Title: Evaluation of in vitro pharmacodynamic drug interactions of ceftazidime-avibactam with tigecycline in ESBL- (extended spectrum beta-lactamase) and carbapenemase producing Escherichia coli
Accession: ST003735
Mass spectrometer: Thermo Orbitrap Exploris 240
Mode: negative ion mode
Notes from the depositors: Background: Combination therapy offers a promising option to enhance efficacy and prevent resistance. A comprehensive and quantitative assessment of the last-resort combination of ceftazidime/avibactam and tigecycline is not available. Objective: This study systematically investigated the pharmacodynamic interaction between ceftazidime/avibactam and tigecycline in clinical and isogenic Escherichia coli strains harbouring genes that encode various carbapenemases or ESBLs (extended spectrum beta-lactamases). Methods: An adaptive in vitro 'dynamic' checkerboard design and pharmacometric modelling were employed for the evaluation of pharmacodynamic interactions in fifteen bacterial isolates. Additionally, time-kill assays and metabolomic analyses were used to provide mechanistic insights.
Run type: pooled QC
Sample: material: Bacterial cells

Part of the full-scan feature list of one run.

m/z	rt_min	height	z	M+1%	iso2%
89.0245	16.61	5.6e5	-	-	-
91.0303	16.61	1.4e5	-	-	-
136.8634	16.61	1.0e5	-	-	-
173.9579	16.62	1.1e5	-	-	-
61.0181	16.63	1.7e6	-	-	-
172.9581	16.64	1.1e6	-	-	-
272.8835	16.65	1.1e6	-	-	-
116.9287	16.65	1.1e6	-	-	-
236.9531	16.66	9.0e5	-	-	-
195.9061	16.66	7.7e5	-	-	-
83.0252	16.67	1.0e6	-	-	-
65.0146	16.67	5.4e5	1	3	-
68.0143	16.67	2.8e5	-	-	-
313.9313	16.71	4.3e5	-	-	-
237.9532	16.71	1.3e5	-	-	-
73.0296	16.72	4.1e5	-	-	-
173.9579	16.73	1.1e5	-	-	-
273.8834	16.74	2.1e5	-	-	-
61.0182	16.75	1.7e6	-	-	-
179.0384	16.75	1.8e5	-	-	-
60.0174	16.76	2.0e6	-	-	-
133.0145	16.79	1.8e6	-	-	-
155.0020	16.79	1.0e6	-	-	-
61.0182	16.80	1.7e6	-	-	-
314.9307	16.80	1.9e5	-	-	-
123.9023	16.83	5.2e5	-	-	-
116.9287	16.84	1.0e6	-	-	-
65.0146	16.87	4.8e5	1	5	-
61.9878	16.87	1.3e5	-	-	-
173.9579	16.95	1.2e5	-	-	-
60.0174	17.02	2.2e6	-	-	-
172.9582	17.02	1.3e6	-	-	-
121.0297	17.05	1.7e5	1	10	-
61.0182	17.06	1.7e6	-	-	-
65.0146	17.08	5.5e5	-	-	-
123.9023	17.08	4.9e5	-	-	-
61.9878	17.08	1.2e5	-	-	-
61.0182	17.11	1.6e6	-	-	-
132.8681	17.11	4.1e5	-	-	-
172.9582	17.13	1.3e6	-	-	-
60.0174	17.17	2.1e6	1	2	-
133.0145	17.17	1.5e6	-	-	-
156.9911	17.22	2.6e5	-	-	-
179.0384	17.23	2.0e5	-	-	-
173.9579	17.23	1.2e5	-	-	-
256.9614	17.23	1.0e5	-	-	-
61.0182	17.25	1.7e6	-	-	-
106.0413	17.28	7.4e5	-	-	-
65.0146	17.28	5.0e5	-	-	-
173.9579	17.28	1.2e5	-	-	-
133.0145	17.29	1.5e6	-	-	-
166.9840	17.31	2.6e5	-	-	-
60.0174	17.33	2.1e6	-	-	-
172.9582	17.33	1.3e6	-	-	-
179.0384	17.33	1.8e5	-	-	-
61.0183	17.36	1.7e6	-	-	-
173.9579	17.37	1.3e5	-	-	-
116.9287	17.38	7.8e5	-	-	-
60.0174	17.39	2.1e6	1	3	-
179.0384	17.41	1.9e5	-	-	-
136.8635	17.41	1.1e5	-	-	-
61.0182	17.42	1.7e6	-	-	-
133.0145	17.42	1.4e6	-	-	-
73.0296	17.42	4.2e5	-	-	-
123.9023	17.43	5.0e5	-	-	-
232.9249	17.44	4.6e5	-	-	-
89.0245	17.47	6.1e5	-	-	-
61.0182	17.48	1.7e6	-	-	-
65.0146	17.48	5.0e5	-	-	-
154.9476	17.51	2.8e5	-	-	-
133.0144	17.53	1.3e6	-	-	-
172.9582	17.53	1.3e6	-	-	-
61.0182	17.58	1.7e6	-	-	-
121.0297	17.60	1.7e5	-	-	-
61.0182	17.61	1.7e6	-	-	-
179.0384	17.63	2.1e5	-	-	-
87.0089	17.63	1.0e5	-	-	-
61.0182	17.65	1.7e6	-	-	-
60.0174	17.66	2.2e6	-	-	-
61.0182	17.68	1.7e6	-	-	-
89.0245	17.69	5.8e5	-	-	-
172.9581	17.71	1.3e6	-	-	-
136.8634	17.71	1.1e5	-	-	-
61.0182	17.72	1.7e6	-	-	-
83.0252	17.72	1.0e6	-	-	-
106.0412	17.72	8.6e5	-	-	-
91.0303	17.72	1.9e5	-	-	-
75.0089	17.74	1.2e5	-	-	-
173.9579	17.76	1.2e5	-	-	-
73.0296	17.79	4.2e5	-	-	-
201.0258	17.79	1.3e5	-	-	-
172.9581	17.81	1.2e6	-	-	-
136.8634	17.81	9.9e4	-	-	-
61.0182	17.82	1.7e6	-	-	-
123.9022	17.83	5.5e5	-	-	-
61.0182	17.85	1.7e6	-	-	-
61.0181	17.93	1.7e6	-	-	-
68.0143	17.93	2.2e5	-	-	-
60.0173	17.95	2.2e6	-	-	-
61.0182	17.95	1.7e6	-	-	-
116.9287	17.95	7.7e5	-	-	-
106.0412	17.96	1.0e6	-	-	-
61.0182	17.98	1.8e6	-	-	-
123.9023	17.99	5.3e5	-	-	-
68.0143	18.00	2.5e5	-	-	-
146.9662	18.01	2.6e5	-	-	-
61.0182	18.05	1.7e6	-	-	-
194.9740	18.05	1.1e5	-	-	-
73.0296	18.08	4.3e5	-	-	-
61.0182	18.09	1.8e6	-	-	-
83.0252	18.09	1.1e6	-	-	-
145.0522	18.09	1.3e5	-	-	-
106.0412	18.17	1.9e6	-	-	-
83.0252	18.17	1.2e6	-	-	-
65.0146	18.17	8.8e5	-	-	-
61.0182	18.18	1.8e6	-	-	-
68.0143	18.18	3.5e5	-	-	-
145.0522	18.18	2.8e5	-	-	-
148.0519	18.18	1.3e5	-	-	-
170.8335	18.21	1.1e5	-	-	-
121.0297	18.21	1.1e5	-	-	-
131.0365	18.22	1.6e5	-	-	-
136.8634	18.23	2.3e5	-	-	-
61.0182	18.26	1.9e6	-	-	-
136.8634	18.27	3.0e5	-	-	-
106.0412	18.29	2.1e6	-	-	-
83.0252	18.31	1.7e6	-	-	-
65.0146	18.31	1.4e6	-	-	-
116.9287	18.31	9.8e5	-	-	-
89.0245	18.31	2.9e5	-	-	-
66.0099	18.31	1.0e5	-	-	-
186.0789	18.33	1.9e5	-	-	-
198.0788	18.33	1.5e5	-	-	-
189.0785	18.33	1.2e5	-	-	-
213.0897	18.33	1.0e5	-	-	-
61.0182	18.34	1.9e6	-	-	-
73.0296	18.34	5.0e5	-	-	-
61.0182	18.38	2.0e6	-	-	-
83.0252	18.38	1.7e6	-	-	-
172.9581	18.38	6.4e5	-	-	-
68.0143	18.38	5.2e5	-	-	-
61.0182	18.44	1.8e6	-	-	-
116.9287	18.45	1.1e6	-	-	-
136.8633	18.45	3.2e5	-	-	-
61.0182	18.46	2.0e6	-	-	-
109.0409	18.46	5.0e5	-	-	-
136.8634	18.50	3.6e5	-	-	-
61.0182	18.53	1.9e6	-	-	-
141.0173	18.56	6.2e5	-	-	-
136.8634	18.57	3.6e5	-	-	-
83.0252	18.59	2.1e6	-	-	-
65.0146	18.59	1.8e6	-	-	-
155.0020	18.59	9.4e5	-	-	-
179.0384	18.59	2.1e5	-	-	-
66.0099	18.59	1.3e5	-	-	-
109.0409	18.68	1.3e6	1	5	-
91.0303	18.68	9.3e5	1	4	-
107.0365	18.68	7.5e5	-	-	-
145.0522	18.68	7.4e5	-	-	-
68.0143	18.68	7.0e5	-	-	-
132.0569	18.68	6.8e5	1	7	-
124.0518	18.68	6.1e5	-	-	-
107.0446	18.68	5.5e5	-	-	-
92.0256	18.68	4.6e5	-	-	-
130.0413	18.68	4.3e5	-	-	-
120.0569	18.68	4.1e5	-	-	-
82.0300	18.68	4.0e5	-	-	-
136.0519	18.68	3.5e5	-	-	-
131.0366	18.68	3.4e5	-	-	-
118.0413	18.68	3.3e5	-	-	-
148.0519	18.68	3.2e5	-	-	-
133.0522	18.68	3.1e5	-	-	-
159.0679	18.68	3.0e5	-	-	-
97.0409	18.68	3.0e5	-	-	-
105.0460	18.68	2.9e5	-	-	-
123.0566	18.68	2.8e5	-	-	-
65.9986	18.68	2.8e5	-	-	-
134.0362	18.68	2.8e5	-	-	-
150.0675	18.68	2.5e5	-	-	-
122.0362	18.68	2.5e5	-	-	-
121.0522	18.68	2.4e5	-	-	-
204.9350	18.68	2.4e5	-	-	-
110.0362	18.68	2.3e5	-	-	-
147.0679	18.68	2.1e5	-	-	-
107.0253	18.68	1.8e5	-	-	-
138.0675	18.68	1.6e5	-	-	-
116.0256	18.68	1.5e5	-	-	-
144.0570	18.68	1.5e5	-	-	-
172.0632	18.68	1.5e5	-	-	-
96.0569	18.68	1.4e5	-	-	-
104.0256	18.68	1.3e5	-	-	-
134.0726	18.68	1.3e5	-	-	-
206.9327	18.68	1.2e5	-	-	-
146.0726	18.68	1.2e5	-	-	-
213.0897	18.68	1.2e5	-	-	-
90.0099	18.68	1.2e5	-	-	-
81.0459	18.68	1.1e5	-	-	-
85.9997	18.68	1.1e5	-	-	-
187.0628	18.68	1.1e5	-	-	-
200.0945	18.68	1.0e5	-	-	-
